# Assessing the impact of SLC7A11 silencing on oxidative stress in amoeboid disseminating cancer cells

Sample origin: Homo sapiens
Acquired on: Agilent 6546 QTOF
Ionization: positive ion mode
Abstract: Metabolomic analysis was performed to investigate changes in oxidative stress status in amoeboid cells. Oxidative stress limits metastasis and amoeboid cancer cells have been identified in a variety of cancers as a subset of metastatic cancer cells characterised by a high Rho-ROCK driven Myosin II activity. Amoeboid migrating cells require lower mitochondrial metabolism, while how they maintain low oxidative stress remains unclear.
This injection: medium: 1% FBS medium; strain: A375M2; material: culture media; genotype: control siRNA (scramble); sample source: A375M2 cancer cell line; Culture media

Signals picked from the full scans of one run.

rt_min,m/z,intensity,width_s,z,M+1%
10.28,835.368,2.0e4,4,1,55
10.28,141.064,2.0e4,6,-,-
10.28,647.019,1.8e4,7,1,22
10.28,807.374,1.7e4,4,-,-
10.28,114.054,1.6e4,6,-,-
10.28,829.355,1.4e4,4,1,46
10.28,749.175,1.4e4,5,1,37
10.28,573.215,1.3e4,6,-,-
10.28,341.099,1.3e4,7,-,-
10.28,851.337,1.2e4,4,-,-
10.28,509.213,9.8e3,5,-,-
10.28,100.038,8.9e3,6,-,-
10.28,317.086,8.7e3,5,-,-
10.28,857.359,8.1e3,5,-,-
10.28,215.137,7.4e3,6,-,-
10.28,765.144,6.8e3,5,-,-
10.28,941.105,6.6e3,4,-,-
10.28,771.161,6.2e3,5,-,-
10.28,100.075,5.8e3,7,-,-
10.28,141.137,5.2e3,5,-,-
10.28,253.047,5.2e3,6,-,-
10.30,493.037,2.4e4,7,1,18
10.30,325.122,1.6e4,7,1,30
10.30,455.080,1.5e4,6,1,35
10.30,110.974,1.5e4,8,-,-
10.30,509.003,1.2e4,7,-,-
10.30,249.089,9.1e3,5,-,-
10.30,499.053,8.0e3,5,-,-
10.30,477.062,7.3e3,7,-,-
10.30,690.980,6.4e3,6,-,-
10.31,390.100,6.7e3,7,-,-
10.33,223.092,1.0e4,6,-,-
10.33,322.173,9.2e3,5,-,-
10.35,300.131,2.9e4,7,1,24
10.35,130.085,1.6e4,6,-,-
10.35,503.189,1.5e4,5,1,34
10.35,340.175,1.2e4,6,2,34
10.35,267.118,9.4e3,6,-,-
10.35,652.405,8.5e3,5,-,-
10.35,386.189,7.2e3,11,-,-
10.35,516.313,6.5e3,4,-,-
10.35,269.110,5.8e3,7,-,-
10.35,673.335,5.4e3,4,-,-
10.36,390.879,3.6e4,93,-,-
10.36,534.117,2.4e4,5,1,37
10.36,158.080,1.1e4,6,-,-
10.36,713.415,1.1e4,5,1,44
10.36,126.935,9.3e3,13,-,-
10.36,158.058,7.3e3,8,-,-
10.36,372.868,6.9e3,32,-,-
10.36,627.312,6.5e3,6,-,-
10.36,226.054,6.4e3,7,-,-
10.36,136.930,6.2e3,30,-,-
10.36,158.968,6.0e3,17,-,-
10.38,328.126,2.8e4,9,1,24
10.38,428.826,2.1e4,25,-,-
10.38,214.926,1.4e4,15,-,-
10.38,453.340,1.3e4,6,1,34
10.38,242.031,1.2e4,8,-,-
10.38,491.295,7.9e3,5,-,-
10.38,148.075,6.6e3,8,-,-
10.40,298.868,1.1e4,11,-,-
10.40,258.880,6.5e3,22,-,-
10.40,282.890,5.2e3,14,-,-
10.41,117.930,8.7e3,11,-,-
10.41,109.942,6.3e3,32,-,-
10.41,318.225,5.8e3,8,-,-
10.43,589.141,1.5e4,9,1,39
10.43,180.928,1.5e4,25,-,-
10.43,878.825,5.5e3,4,2,66
10.45,878.329,7.6e3,6,2,68
10.45,881.338,7.5e3,6,2,98
10.45,870.345,6.8e3,7,2,85
10.45,323.157,6.3e3,6,-,-
10.45,102.942,5.6e3,24,-,-
10.46,701.387,3.1e4,5,1,37
10.46,362.188,2.8e4,5,2,31
10.46,295.112,1.3e4,6,-,-
10.46,309.127,6.7e3,9,-,-
10.46,528.197,6.2e3,12,-,-
10.46,696.432,5.2e3,4,-,-
10.48,260.183,1.6e4,5,-,-
10.48,140.949,9.8e3,25,-,-
10.48,345.139,7.8e3,7,-,-
10.48,450.807,7.3e3,25,-,-
10.48,311.071,5.2e3,5,-,-
10.50,318.140,3.6e4,6,1,19
10.50,333.186,5.8e3,5,-,-
10.50,218.909,5.5e3,24,-,-
10.51,470.183,8.5e3,5,-,-
10.51,440.171,5.9e3,7,-,-
10.51,237.003,5.6e3,15,-,-
10.53,242.915,1.5e4,17,-,-
10.53,467.086,9.7e3,8,-,-
10.53,625.147,8.6e3,8,1,38
10.53,534.969,8.2e3,11,-,-
10.53,215.021,6.4e3,13,-,-
10.53,141.021,6.3e3,12,-,-
10.55,388.942,2.1e4,12,-,-
10.55,157.016,1.9e4,11,-,-
10.55,434.842,1.2e4,24,-,-
10.55,169.016,1.2e4,12,-,-
10.55,327.076,9.7e3,10,-,-
10.55,479.120,8.1e3,9,-,-
10.55,540.985,7.8e3,11,-,-
10.55,350.983,7.8e3,14,-,-
10.55,294.978,7.6e3,9,-,-
10.55,619.130,6.4e3,7,-,-
10.55,693.026,5.5e3,8,-,-
10.55,118.927,5.5e3,13,-,-
10.55,602.853,5.2e3,7,-,-
10.56,473.103,2.4e4,8,1,25
10.56,382.925,2.4e4,14,-,-
10.56,252.863,1.1e4,19,-,-
10.56,267.154,9.6e3,5,-,-
10.56,456.824,8.1e3,23,-,-
10.56,305.082,7.7e3,10,1,30
10.56,233.080,5.8e3,12,-,-
10.56,330.989,5.5e3,11,-,-
10.58,745.414,1.5e4,6,1,49
10.58,384.201,1.4e4,5,2,32
10.58,210.042,1.0e4,14,-,-
10.58,175.041,8.3e3,12,-,-
10.60,196.915,9.7e3,14,-,-
10.60,125.026,9.4e3,12,-,-
10.60,340.878,6.0e3,15,-,-
10.60,610.800,5.8e3,13,-,-
10.60,194.065,5.7e3,11,-,-
10.61,407.989,1.1e4,8,-,-
10.61,216.062,7.7e3,6,-,-
10.63,272.183,1.3e4,6,-,-
10.63,214.926,1.2e4,10,-,-
10.63,504.175,8.5e3,6,-,-
10.63,1029.766,7.8e3,4,-,-
10.63,970.005,6.6e3,7,-,-
10.63,429.969,5.9e3,7,-,-
10.63,776.410,5.9e3,4,-,-
10.63,445.934,5.3e3,6,-,-
10.65,816.629,3.2e4,5,-,-
10.65,1025.529,2.6e4,5,1,27
10.65,1020.536,2.6e4,7,-,-
10.65,1025.277,1.9e4,5,2,117
10.65,815.827,1.9e4,5,-,-
10.65,238.043,1.7e4,8,-,-
10.65,232.026,1.6e4,8,-,-
10.65,1019.533,1.6e4,6,-,-
10.65,1026.031,1.5e4,5,-,-
10.65,820.825,1.5e4,6,-,-
10.65,820.426,1.4e4,5,-,-
10.65,1025.028,1.2e4,6,-,-
10.65,823.622,9.5e3,7,-,-
10.65,575.124,9.2e3,7,-,-
10.65,824.220,7.8e3,6,-,-
10.65,859.011,7.5e3,5,-,-
10.65,1036.265,7.3e3,4,2,85
10.65,820.221,7.2e3,4,1,76
10.65,1021.031,6.9e3,5,-,-
10.65,827.632,6.4e3,5,-,-
10.65,1069.769,6.4e3,4,-,-
10.65,969.754,6.2e3,4,2,111
10.65,686.685,6.1e3,4,3,129
10.65,799.219,5.9e3,4,-,-
10.65,828.019,5.7e3,5,-,-
10.66,1019.784,3.2e4,6,2,114
10.66,816.832,2.2e4,5,-,-
10.66,481.171,1.6e4,10,1,26
10.66,1030.768,1.1e4,6,2,107
10.66,821.030,1.1e4,4,-,-
10.66,823.820,1.1e4,5,1,39
10.66,798.622,1.1e4,5,-,-
10.66,799.020,1.1e4,4,-,-
10.66,1036.523,9.3e3,4,-,-
10.66,824.024,7.1e3,6,-,-
10.66,825.020,6.8e3,5,-,-
10.66,1034.289,6.7e3,8,-,-
10.66,817.020,6.3e3,6,-,-
10.66,998.272,6.0e3,4,-,-
10.66,1079.011,5.6e3,5,-,-
10.66,503.153,5.3e3,7,-,-
10.68,260.184,2.3e4,5,-,-
10.68,416.083,1.7e4,5,-,-
10.68,295.112,1.2e4,6,-,-
10.68,798.824,1.1e4,6,-,-
10.68,789.438,8.7e3,4,-,-
10.68,353.154,6.5e3,6,-,-
10.68,1029.271,6.0e3,7,-,-
10.68,998.023,5.9e3,6,-,-
10.68,132.101,5.5e3,7,-,-
10.70,841.439,2.1e4,6,-,-
10.70,841.036,2.1e4,6,1,35
10.70,1056.787,1.4e4,6,1,30
10.70,314.168,1.2e4,8,-,-
10.70,293.144,1.1e4,6,-,-
10.70,586.028,1.1e4,13,-,-
10.70,336.150,1.1e4,8,-,-
10.70,841.839,1.1e4,4,1,60
10.70,158.026,9.8e3,13,-,-
10.70,184.041,9.1e3,7,-,-
10.70,202.051,7.7e3,12,-,-
10.70,845.433,7.4e3,7,-,-
10.70,845.638,6.4e3,8,-,-
10.70,1056.287,5.6e3,8,2,156
10.70,197.988,5.6e3,14,-,-
10.70,840.832,5.4e3,10,-,-
10.71,1051.295,3.5e4,6,1,28
10.71,1051.045,2.5e4,7,2,110
10.71,841.239,2.3e4,6,1,39
10.71,841.639,1.6e4,6,1,33
10.71,1056.539,9.0e3,9,2,111
10.71,493.036,8.7e3,9,-,-
10.71,386.134,7.2e3,6,-,-
10.71,1062.530,7.0e3,8,-,-
10.71,845.834,5.6e3,12,-,-
10.71,128.069,5.4e3,10,-,-
10.73,1051.798,1.5e4,7,1,93
10.73,197.509,1.5e4,9,-,-
10.73,1050.792,1.1e4,8,-,-
10.73,366.044,1.0e4,8,-,-
10.73,119.918,9.8e3,9,-,-
10.73,149.987,9.3e3,9,-,-
10.73,744.931,8.7e3,9,-,-
10.73,265.113,6.8e3,12,-,-
10.73,1062.031,6.6e3,9,2,78
10.73,341.100,6.6e3,8,-,-
10.73,165.062,6.4e3,8,-,-
10.73,764.118,5.7e3,8,-,-
10.75,112.111,3.5e4,7,-,-
10.75,141.101,3.1e4,7,-,-
10.75,649.147,2.9e4,6,1,38
10.75,183.147,2.7e4,7,-,-
10.75,325.079,2.1e4,14,2,42
10.75,551.234,1.8e4,6,1,36
10.75,158.116,1.8e4,7,-,-
10.75,181.063,1.6e4,7,-,-
10.75,753.076,1.6e4,7,1,44
10.75,731.094,1.5e4,6,1,54
10.75,655.163,1.4e4,7,1,39
10.75,502.104,1.4e4,5,2,58
10.75,141.067,1.4e4,7,-,-
10.75,245.093,1.2e4,9,-,-
10.75,358.070,1.1e4,6,-,-
10.75,455.079,1.1e4,7,-,-
10.75,255.078,1.1e4,8,-,-
10.75,747.060,1.0e4,8,-,-
10.75,905.287,1.0e4,5,-,-
10.75,842.438,1.0e4,8,-,-
10.75,110.974,1.0e4,8,-,-
10.75,226.076,9.9e3,9,-,-
10.75,152.060,9.4e3,7,-,-
10.75,1003.199,9.2e3,5,-,-
10.75,115.053,9.1e3,6,-,-
10.75,923.020,8.5e3,8,-,-
10.75,611.200,8.5e3,5,1,39
10.75,215.083,8.3e3,6,-,-
10.75,202.076,8.0e3,5,-,-
10.75,647.019,7.9e3,7,-,-
10.75,100.038,7.7e3,5,-,-
10.75,775.058,7.3e3,7,1,54
10.75,209.532,6.9e3,9,-,-
10.75,509.003,6.8e3,7,-,-
10.75,100.074,6.6e3,6,-,-
10.75,211.420,6.3e3,5,-,-
10.75,231.078,6.0e3,9,-,-
10.75,847.091,5.7e3,5,-,-
10.75,551.062,5.3e3,5,-,-
10.75,168.055,5.3e3,7,-,-
10.76,143.080,3.3e4,7,-,-
10.76,295.094,3.0e4,7,1,15
10.76,374.034,2.9e4,9,2,39
10.76,633.177,2.7e4,5,1,32
10.76,296.158,2.3e4,5,1,24
10.76,568.969,2.3e4,10,1,30
10.76,825.109,1.9e4,7,1,39
10.76,197.058,1.7e4,9,-,-
10.76,553.002,1.7e4,8,-,-
10.76,114.054,1.3e4,6,-,-
10.76,138.090,1.1e4,6,-,-
10.76,535.259,1.1e4,4,-,-
10.76,374.168,1.0e4,7,-,-
10.76,251.100,9.7e3,5,-,-
10.76,244.086,9.5e3,8,-,-
10.76,1053.283,9.1e3,7,-,-
10.76,211.386,9.1e3,5,-,-
10.76,929.035,8.9e3,7,1,65
10.76,727.194,7.7e3,5,-,-
10.76,271.073,7.7e3,8,-,-
10.76,212.036,7.5e3,12,-,-
10.76,201.068,7.0e3,12,-,-
10.76,101.070,7.0e3,6,-,-
10.76,325.122,6.4e3,9,-,-
10.76,268.043,6.4e3,5,-,-
10.76,211.403,6.3e3,4,-,-
10.76,317.088,6.2e3,7,-,-
10.76,227.082,6.2e3,7,-,-
10.76,1058.042,5.7e3,6,-,-
10.76,907.038,5.5e3,7,1,54
10.76,726.171,5.3e3,5,-,-
10.78,393.007,3.5e4,10,1,24
10.78,374.126,1.8e4,12,-,-
10.78,113.004,8.2e3,10,-,-
10.78,929.046,6.9e3,5,1,85
10.78,574.985,6.6e3,9,-,-
10.78,231.049,6.1e3,11,-,-
10.78,366.546,5.7e3,7,-,-
10.78,230.056,5.1e3,10,-,-
10.80,399.024,2.9e4,11,1,25
10.80,383.167,1.4e4,6,-,-
10.80,842.637,8.5e3,9,-,-
10.80,189.019,8.2e3,9,-,-
10.80,596.968,5.8e3,9,-,-
10.81,348.235,2.8e4,5,-,-
10.81,396.149,2.1e4,7,1,33
10.81,1084.055,1.9e4,6,2,67
10.81,1089.546,1.1e4,4,-,-
10.81,417.035,9.6e3,7,-,-
10.81,1083.553,8.2e3,5,-,-
10.81,871.643,5.4e3,4,-,-
10.81,328.119,5.4e3,7,-,-
10.83,867.646,2.5e4,5,-,-
10.83,867.445,2.3e4,6,-,-
10.83,867.246,2.2e4,5,1,29
10.83,1083.804,1.8e4,5,2,112
10.83,867.846,1.7e4,5,-,-
10.83,434.034,1.0e4,7,-,-
10.83,368.119,1.0e4,4,-,-
10.83,303.962,8.9e3,6,-,-
10.83,265.103,8.8e3,7,-,-
10.83,868.051,8.5e3,5,-,-
10.83,867.045,8.3e3,5,-,-
10.83,590.950,8.2e3,9,-,-
10.83,1089.298,7.8e3,5,2,130
10.83,423.034,6.5e3,9,-,-
10.83,1090.050,6.5e3,5,-,-
10.83,323.144,6.5e3,4,-,-
10.83,298.868,6.4e3,3,-,-
10.83,366.077,5.4e3,11,-,-
10.85,716.425,1.1e4,4,-,-
10.85,328.111,8.3e3,12,-,-
10.85,872.031,5.7e3,5,-,-
10.86,537.146,3.7e4,6,1,30
10.90,803.455,1.1e4,6,-,-
10.91,456.176,1.3e4,6,-,-
10.91,1677.337,6.1e3,9,-,-
10.91,1699.758,5.8e3,6,-,-
10.93,1659.832,6.2e3,8,-,-
10.93,138.090,5.9e3,4,-,-
10.95,301.110,1.7e4,6,-,-
10.95,183.147,1.7e4,6,-,-
10.95,112.111,1.7e4,7,-,-
10.95,229.152,1.2e4,6,-,-
10.95,701.486,1.1e4,4,-,-
10.95,183.111,9.3e3,5,-,-
10.95,471.056,7.7e3,5,-,-
10.95,1689.838,6.9e3,11,-,-
10.95,1694.404,5.9e3,13,-,-
10.95,1669.613,5.6e3,8,-,-
10.95,1680.851,5.3e3,8,-,-
10.96,169.131,1.5e4,6,-,-
10.96,125.070,1.4e4,6,-,-
10.96,281.133,5.7e3,4,-,-
10.98,1619.961,5.5e3,8,-,-
10.98,1697.103,5.3e3,8,-,-
11.01,537.146,2.3e4,6,1,27
11.01,348.113,9.7e3,5,-,-
11.01,1681.130,6.4e3,8,-,-
11.01,1680.521,5.2e3,6,-,-
11.03,497.153,1.1e4,6,-,-
11.05,1692.645,6.1e3,7,-,-
11.06,304.208,1.2e4,4,-,-
11.08,176.969,1.0e4,13,-,-
11.10,102.924,7.7e3,10,-,-
11.10,1699.528,5.2e3,7,-,-
11.11,456.173,8.9e3,4,-,-
11.11,390.878,7.7e3,15,-,-
11.11,921.995,5.3e3,10,-,-
11.13,158.959,1.6e4,20,-,-
11.13,440.143,1.3e4,14,-,-
11.13,353.043,1.3e4,15,-,-
11.13,841.234,9.7e3,4,-,-
11.13,375.025,9.6e3,8,-,-
11.13,236.897,7.8e3,11,-,-
11.13,1051.050,6.4e3,7,2,88
11.13,198.938,5.6e3,7,-,-
11.15,214.916,3.6e4,17,-,-
11.15,196.905,2.9e4,18,-,-
11.15,118.919,2.0e4,15,-,-
11.15,1051.293,9.3e3,9,-,-
11.15,841.034,7.4e3,4,-,-
11.15,116.940,7.2e3,15,-,-
11.16,273.164,1.5e4,11,-,-
11.16,527.127,7.7e3,4,-,-
11.18,549.108,3.1e4,5,-,-
11.20,194.079,1.9e4,10,-,-
11.20,567.020,1.9e4,11,1,25
11.20,311.142,1.8e4,6,-,-
11.20,174.020,1.2e4,9,-,-
11.20,642.220,1.0e4,8,-,-
11.20,879.232,1.0e4,5,-,-
11.20,143.062,9.2e3,8,-,-
11.20,1095.269,7.4e3,8,1,75
